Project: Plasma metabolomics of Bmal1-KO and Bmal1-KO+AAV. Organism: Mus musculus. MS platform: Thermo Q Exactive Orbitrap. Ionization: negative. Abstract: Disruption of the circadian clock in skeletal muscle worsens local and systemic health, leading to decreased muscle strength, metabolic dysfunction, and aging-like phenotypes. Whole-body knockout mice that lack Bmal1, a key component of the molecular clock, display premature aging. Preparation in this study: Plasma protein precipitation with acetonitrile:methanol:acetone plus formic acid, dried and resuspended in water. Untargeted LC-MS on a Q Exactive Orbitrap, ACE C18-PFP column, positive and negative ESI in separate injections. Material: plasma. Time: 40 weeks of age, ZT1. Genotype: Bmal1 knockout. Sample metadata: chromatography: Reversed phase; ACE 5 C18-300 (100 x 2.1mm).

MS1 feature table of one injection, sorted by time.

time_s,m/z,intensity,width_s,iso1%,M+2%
63,410.978,1.3e5,4,-,-
63,174.096,1.1e5,2,-,-
64,488.119,6.1e5,2,23,-
64,154.996,2.9e5,6,-,-
64,671.100,1.6e5,6,-,-
64,187.022,1.0e5,4,-,-
64,159.041,4.1e5,3,-,-
64,687.073,2.1e5,4,-,-
64,205.035,1.5e5,3,-,-
64,145.062,4.1e5,12,-,-
64,233.030,2.5e5,2,-,-
64,134.894,1.1e5,4,-,-
64,303.084,1.1e5,2,-,-
64,217.046,7.0e5,4,-,-
64,290.563,2.3e5,2,-,-
64,189.004,1.8e5,4,-,-
64,395.004,1.3e5,6,-,-
64,225.007,1.1e5,4,-,-
64,220.939,1.1e5,4,-,-
65,411.031,4.1e5,13,-,-
65,348.001,3.2e5,7,22,-
65,408.979,2.8e5,7,-,-
65,259.093,1.5e5,2,-,-
65,96.922,1.4e5,4,-,-
65,245.040,1.3e5,8,-,-
65,233.936,1.1e5,3,-,-
65,174.041,3.9e5,3,-,-
65,197.022,1.9e5,3,-,-
65,164.986,1.4e5,2,-,-
65,182.997,2.1e5,2,-,-
65,162.839,1.6e5,5,-,-
65,351.998,1.3e5,5,-,-
65,256.991,1.2e5,3,-,-
65,393.005,4.0e5,8,-,-
65,371.022,2.8e5,6,-,-
65,373.003,2.2e5,6,-,-
65,551.120,1.7e5,4,28,-
65,279.035,1.5e5,4,-,-
65,295.007,1.1e5,7,-,-
65,94.925,6.3e5,1,-,-
